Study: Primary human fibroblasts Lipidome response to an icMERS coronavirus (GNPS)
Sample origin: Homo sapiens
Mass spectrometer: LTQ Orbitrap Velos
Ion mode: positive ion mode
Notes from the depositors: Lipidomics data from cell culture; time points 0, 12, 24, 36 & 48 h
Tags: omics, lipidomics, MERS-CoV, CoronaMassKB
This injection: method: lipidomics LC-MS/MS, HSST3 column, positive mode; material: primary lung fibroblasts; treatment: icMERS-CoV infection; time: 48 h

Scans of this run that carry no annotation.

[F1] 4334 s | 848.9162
tall: 831.9814 830.9996 575.5739 549.6212 577.6198 814.0090 551.5979
medium: 603.7344 795.9910 812.9197 184.0686 790.8744 576.8176 579.7103 773.8900
short: 548.7715 521.5916 804.8287 776.9966 635.4216 773.1079 547.6565 803.0061 832.7480 772.3422 520.7202 682.9158 313.3560

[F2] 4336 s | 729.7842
tall: 711.9349
medium: 702.9454 645.8289 711.0500 659.8448 561.7535 673.8574 631.8152 603.8156 611.8341 589.7588 519.5761 505.6595 533.6473 393.4834 617.7808 575.7345 432.5181 547.6748 712.9230 165.1170
short: 309.3603 671.7732 207.2191 474.6620 610.7958 267.3080 627.8440

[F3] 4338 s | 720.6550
tall: 184.0730
medium: 300.3249 356.3886 338.3774 351.2266 370.3546 352.2296
short: 109.1012

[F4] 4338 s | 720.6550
tall: 370.3866 371.3898 369.3976 703.7542 702.7904
medium: 701.9879 184.0093 351.3471 353.3442
short: 352.3494 338.4160 590.7919 579.7416 688.8778

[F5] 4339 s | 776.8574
tall: 759.9122 759.1198
medium: 392.3633 758.2211 370.4250

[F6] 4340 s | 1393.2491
tall: 1375.4612 765.8370 790.9193 766.8379 782.9617 764.8231 781.9910 1376.4574 1333.5739
medium: 810.7488 788.8290 796.9614 784.7830 1357.8280 768.0679 1361.3582 763.6852 738.0976 768.8448 1349.2505 1288.5387 1331.0592 787.7765 1335.4420 1334.4784 1175.4951 672.7229 793.9077

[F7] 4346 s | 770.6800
tall: 369.4279 638.8778 639.8656 753.8221
medium: 753.0016 637.8839 752.0621 629.6906

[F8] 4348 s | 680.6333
tall: 492.5498 357.3920 356.3880 338.3775 520.5801 590.6602 282.3164
medium: 339.3823 310.3454 296.3320 324.3377 358.3935 366.4081 254.2838 576.6390 300.3262 636.6879 356.3025 323.3267 606.6962 268.3007 582.5919 656.3053 217.1114 457.4337
short: 583.6074 569.1828 212.7845

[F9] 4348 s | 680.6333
tall: 369.4246 492.6588 590.7899 662.7643 663.7292 520.7048
medium: 606.8520 662.0222 624.3804 394.6890 620.5867 604.8524 622.6129 576.8906 358.4318 625.0702 645.6274 370.4381
short: 591.7720 635.7336 593.7003 634.8209 582.7338 621.4500 381.4639 650.9835 592.8069 568.4753

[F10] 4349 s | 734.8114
tall: 717.8837 717.0597
medium: 184.0284 356.3976
short: 716.0001

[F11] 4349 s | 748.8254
tall: 748.8293 184.0732
medium: 300.3258 356.3888 272.2946 381.2769 730.8147
short: 244.2643 385.2726 185.0772 268.2997 328.3560

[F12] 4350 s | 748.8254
tall: 381.3583 731.9047 730.9382
medium: 356.4352 184.0604 364.2988
short: 730.2623 713.9214 385.3847

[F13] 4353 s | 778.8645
tall: 761.7609
medium: 392.3329 760.3749 743.8359

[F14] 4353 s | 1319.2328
tall: 736.6356 708.6043 680.5712
medium: 638.6611 709.6067 692.5853 1185.1969
short: 694.5925 1159.5222 722.6147 610.6348 1298.7034 710.6152 152.0717 791.4623 556.9085 1200.2476

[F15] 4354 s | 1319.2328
tall: 736.7483 708.7404 1301.5289
medium: 680.7025 1259.4426 694.7875 722.8317 709.8011
short: 692.7736 1300.6409 710.8158 682.9076 737.7150 1261.5907 1260.5900 707.8348

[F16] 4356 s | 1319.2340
tall: 1303.6223 694.8898 736.8431 737.8071 708.9013 680.7770 722.8127
medium: 738.7738 764.7532 1070.0258 962.2162 1001.1199 1304.5037 740.9438 851.8860 724.7503 1285.6080 686.8158 577.7872 980.9550 762.8708 723.8695 784.9867 730.8672 665.9502 709.8533 700.5357 1263.8054

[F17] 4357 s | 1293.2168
tall: 1275.4562 682.8021 1042.1250 1258.2944
medium: 666.6945 1233.4443 1247.5948 1257.1920 709.9524 1093.3517 879.7808 1231.5077 1151.2729 681.8383 955.8497 1024.9664 1082.1801 1246.6414 1164.9944 1169.1819 654.6721 1260.4148 1276.8413 913.3372 1217.2109 1103.4702 1216.4454 873.2402

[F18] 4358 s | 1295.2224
tall: 1277.6067 708.8978 736.8861 1043.0103 1044.0591 1042.2302 1259.7189 666.7980 1276.8693 1235.4922
medium: 1082.9662 1040.9587 692.8617 734.8463 1263.5863 733.7476 1278.4047 1108.9049 694.9451 1221.4579 720.7295 1237.5405 706.9374 684.9580 1123.7424 1175.4198 712.8120 790.7815

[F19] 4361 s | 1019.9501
tall: 369.4098 651.6821 737.9247 731.8180 689.7504
medium: 1002.3005 649.7073 697.7990 703.8588 743.8673 723.8997 663.8419 757.7955 635.7529 717.8873 637.6339 691.8728 1001.6180 811.9479 908.1102 695.8724
short: 677.8638 705.8625 771.9539 825.9222 799.9045 745.9482 759.9352

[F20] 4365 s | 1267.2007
tall: 1249.2661 680.8028 639.7121 638.7279
medium: 706.8195 1250.2446 1193.4889 1012.9348 1235.6605 1231.3954 684.8977 813.0220 692.7638 678.7684 1216.1453 1207.2274 640.5798 659.9244 998.0988 1161.3024 906.8733 1233.5000 1219.2687 694.9168 924.2733 1016.9604 1197.1670 708.9499

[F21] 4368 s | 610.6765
tall: 591.9404
medium: 592.8677

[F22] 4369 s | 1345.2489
tall: 736.7770 734.7237 1327.4103 708.7086
medium: 740.6282 710.8075 737.8708 768.8878 709.8149 1285.1359 766.0037 1326.5127 694.5677 720.7460 656.7632 1309.4261
short: 764.8358 735.8160 1286.0074 1328.4625 1059.0192 738.9031 1301.9148 770.9889 722.7139 1233.2373 696.8019 1245.1647

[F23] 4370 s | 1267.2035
tall: 708.7971 680.7054 1251.4895 666.7338 694.8229
medium: 736.7622 1233.7802 1239.2067 664.7463 722.7217 653.7540 1181.3632 1208.8550 1211.2354 1250.5366 928.0421 1252.5166 931.3134 1191.2275 1063.3806 899.0931 1213.4097 1097.3574 637.5189 1134.3859 1166.5856 674.8054 611.5422

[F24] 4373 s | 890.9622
tall: 874.1205 856.1620 873.3771 872.6226 591.7380
medium: 838.0481 603.7721 617.6632 589.7853 605.7503 577.7111 623.7713 816.0525
short: 828.0375 606.6703 855.1200 567.8627 579.5430 831.2008 622.4816 815.1859 590.9426

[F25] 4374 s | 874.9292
tall: 840.0760 858.0544 857.0044
medium: 575.7133 822.0681 601.7817 801.1829
short: 538.6705 577.7195 689.8931 839.0182 603.6808

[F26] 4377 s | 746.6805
tall: 184.0730
medium: 185.0764
short: 123.1165 109.1017 111.1172

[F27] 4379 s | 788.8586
tall: 184.0732 788.8560

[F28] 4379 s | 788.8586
tall: 771.9684 184.0739 770.9957
medium: 754.0156 603.6884 770.1559 753.0421 284.3044 758.0652 730.9076 728.9160
short: 759.0923 690.9183 520.6661 756.8971 729.8285 519.6229

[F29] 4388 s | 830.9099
tall: 813.0140 814.0334 796.0317 732.9402
medium: 773.0250 184.0681 794.9218 689.9215 771.1606 775.0922 789.1073 799.1300 747.0391 550.8735 340.4000 574.6827 592.9174
short: 578.6461 774.0093 562.7903 785.0244 193.2440 522.7645 797.0778 452.7496 494.7648 477.7062 506.7043

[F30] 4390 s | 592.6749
tall: 592.9324
medium: 592.2418

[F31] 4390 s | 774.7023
tall: 184.0731
medium: 745.8331
short: 123.1167 95.0856 109.1012

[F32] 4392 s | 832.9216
tall: 816.0504 815.0280
medium: 798.0996 355.1721 576.7555 520.7584 590.8979

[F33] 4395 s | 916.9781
tall: 882.0839 900.0912 899.1071
medium: 864.0458 843.0582 898.2196
short: 881.2209 882.8802 592.7947

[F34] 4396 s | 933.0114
tall: 916.1047 898.1113 915.2731 605.6714 633.7792 577.6459 631.7781 659.7170
medium: 880.1111 914.5133 603.6112 661.7953 687.8518 549.7186 897.1337
short: 872.3197 873.1187 607.7157 898.8738 660.8239 878.0646 870.0817 575.7465 606.6617 875.0089 885.6117 664.7635

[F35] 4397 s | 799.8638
tall: 781.9644
medium: 645.7839 589.7449 547.6389 533.5836 673.9564 603.7590 715.9366 631.8420 561.7606 477.5462 687.9263 617.7786 729.9320 743.8944 575.7574 659.7532 701.9620 505.7169 421.5154 519.7363 559.7216 782.9022 463.4009
short: 531.7546 741.8876 379.3298 558.7651

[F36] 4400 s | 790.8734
tall: 773.9799 773.1000 605.6580
medium: 592.9159 772.3368 534.7308 184.0562 535.6719
short: 745.0813 730.8145

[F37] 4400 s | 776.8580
tall: 759.9635 759.0586 300.3295
medium: 409.4552 356.3943 392.3424

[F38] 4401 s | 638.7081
tall: 638.7088 353.3972 325.3659 619.6951 324.3625 352.3938
medium: 620.6984 354.4003 326.3692
short: 329.3609 357.3919 328.3575 381.4287 356.3889 296.3314 297.3346 339.3818 311.3501 380.4245 338.3783 310.3467

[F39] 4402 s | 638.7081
tall: 638.7064 620.0026
short: 621.0106

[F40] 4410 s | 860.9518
tall: 844.0460 843.1512
medium: 650.8973 842.1581
short: 825.9984 576.7434

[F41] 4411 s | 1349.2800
tall: 1332.5837 738.8278 1331.8387 1314.4845 737.7739 739.9407 722.8290 736.9003 1290.5376 1333.4932 1288.7672 765.9459 697.8610 1287.6671 708.9058
medium: 711.7377 767.7683 723.9085 1218.4561 1322.7701 1291.6071 1306.5145 1303.8839 778.2158 764.8867 1106.6361 1012.2731 460.6588

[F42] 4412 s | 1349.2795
tall: 1331.5892 736.8621 722.7461 737.8248 1289.4900 738.8082 1313.6080 1332.4680
medium: 766.7963 1261.5040 762.7714 1271.4719 764.8369 694.7362 1191.4769 1330.7302 1317.4954 1305.5598 1291.5262 1173.3456 1303.5852 1287.5150 765.8403 1107.4747 1069.2555 708.7823 1205.5892 1109.3857

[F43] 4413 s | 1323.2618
tall: 1305.5874 736.8443 695.8347 734.7365
medium: 1306.6619 720.7955 1304.8351 694.7542 762.9657 712.6103 1293.1307 1287.4543 1264.7018 1263.4208 1189.5853 1262.6429 1070.9548 1294.2109 1149.3480 1288.6833 724.0068 726.9020 1154.0382 1193.5446 696.7502 735.8866 1291.4675 738.8263

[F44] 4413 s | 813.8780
tall: 795.9587
medium: 757.9880 184.0232 645.7931 715.8661 519.6343 673.7662 631.8042 603.7527 729.9093 744.0366 701.8949 477.4942 589.8069 547.6935 575.8094 491.6528 687.9059 659.7809 561.7394 505.5829 617.8419 379.4117 533.7183 351.3555 449.5255 435.5151 796.9594

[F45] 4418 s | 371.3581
tall: 245.2384 259.2535 260.2550 244.2341 275.2682 230.2483 216.1754 204.2191 217.2034 288.3056 205.2369 234.2297 163.1366 274.3032 235.2280 162.1326 353.3952 190.2431 315.3394 135.1395 149.1244 136.1723 231.2094 215.2039 243.2365 220.2024 203.2310 191.1523

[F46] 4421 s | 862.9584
tall: 846.0270 845.1863
medium: 844.2692 563.6872 577.6635
short: 591.7928 589.7168 371.4243

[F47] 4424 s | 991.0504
tall: 689.7947 691.8457 717.7889 605.6835 579.6779 577.6409
medium: 974.1432 663.8727 973.4109 691.1738 661.8427
short: 607.6940 719.9146 551.7087 703.8883

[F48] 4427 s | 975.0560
tall: 958.1234 940.1528 956.9868
medium: 922.2075 939.2446 675.7375 912.2507
short: 673.8431 701.7196 900.0339 914.9425 647.7961 561.4563 619.7645 689.9191

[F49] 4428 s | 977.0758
tall: 959.2148
medium: 942.1724 941.2137 960.1238 677.8203 703.8021 705.8783
short: 691.8154 563.6433 577.6143 675.8578 591.7343

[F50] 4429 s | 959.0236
tall: 924.1376 942.1626
medium: 941.2058 906.1228
short: 940.4500 885.2662

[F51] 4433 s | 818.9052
tall: 802.0093 801.0804
medium: 356.4197
short: 773.0710 562.7495
